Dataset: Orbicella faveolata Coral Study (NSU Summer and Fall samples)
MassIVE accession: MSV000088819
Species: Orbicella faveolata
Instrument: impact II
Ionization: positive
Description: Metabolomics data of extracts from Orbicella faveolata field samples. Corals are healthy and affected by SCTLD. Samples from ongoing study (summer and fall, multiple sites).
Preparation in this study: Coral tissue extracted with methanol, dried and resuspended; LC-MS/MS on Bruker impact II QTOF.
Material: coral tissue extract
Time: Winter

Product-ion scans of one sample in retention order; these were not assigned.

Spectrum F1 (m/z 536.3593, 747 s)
idx	Peak m/z	int
1	86.0967	5
2	104.1071	100
3	105.1104	6
4	132.1019	23
5	536.3558	58

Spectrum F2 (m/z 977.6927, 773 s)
idx	Peak m/z	int
1	86.0965	3
2	104.1071	100
3	105.1106	4
4	184.0732	35
5	478.3287	3
6	482.3604	96
7	483.3646	25
8	484.3672	4
9	496.3401	37
10	497.3434	9
11	977.6912	74

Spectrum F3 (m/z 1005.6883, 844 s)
idx	Peak m/z	int
1	104.1071	30
2	184.0730	37
3	506.3599	4
4	524.3703	100
5	525.3734	29
6	526.3746	4

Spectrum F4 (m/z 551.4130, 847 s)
idx	Peak m/z	int
1	144.1019	5
2	184.0726	14
3	236.1485	100
4	237.1521	12
5	367.3200	4
6	551.4121	22

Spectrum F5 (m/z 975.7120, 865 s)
idx	Peak m/z	int
1	104.1069	37
2	184.0727	3
3	510.3903	100
4	511.3941	27
5	512.3962	4

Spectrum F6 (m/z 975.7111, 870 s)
idx	Peak m/z	int
1	104.1071	42
2	184.0737	3
3	510.3920	100
4	511.3956	28
5	512.3974	4

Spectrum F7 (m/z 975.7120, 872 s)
idx	Peak m/z	int
1	104.1067	40
2	184.0721	3
3	510.3901	100
4	511.3936	29
5	512.3965	4

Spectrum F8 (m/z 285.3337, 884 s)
idx	Peak m/z	int
1	284.2940	12
2	284.3298	100
3	285.3344	20

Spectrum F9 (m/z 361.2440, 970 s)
idx	Peak m/z	int
1	102.9521	5
2	104.9676	27
3	122.9780	12
4	123.0802	4
5	361.2434	100

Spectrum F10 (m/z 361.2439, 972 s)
idx	Peak m/z	int
1	102.9519	8
2	104.9681	22
3	122.9778	11
4	359.2624	5
5	361.2427	100

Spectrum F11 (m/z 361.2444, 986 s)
idx	Peak m/z	int
1	102.9529	5
2	104.9677	15
3	122.9775	8
4	361.2440	100

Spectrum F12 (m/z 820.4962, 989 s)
idx	Peak m/z	int
1	86.0964	6
2	137.0593	11
3	146.9820	7
4	184.0726	100
5	185.0756	4
6	231.1734	5
7	249.1844	8
8	277.1795	39
9	278.1819	6
10	341.3044	4
11	617.4756	5
12	635.4837	4
13	802.4856	6
14	818.5999	11
15	820.4935	17
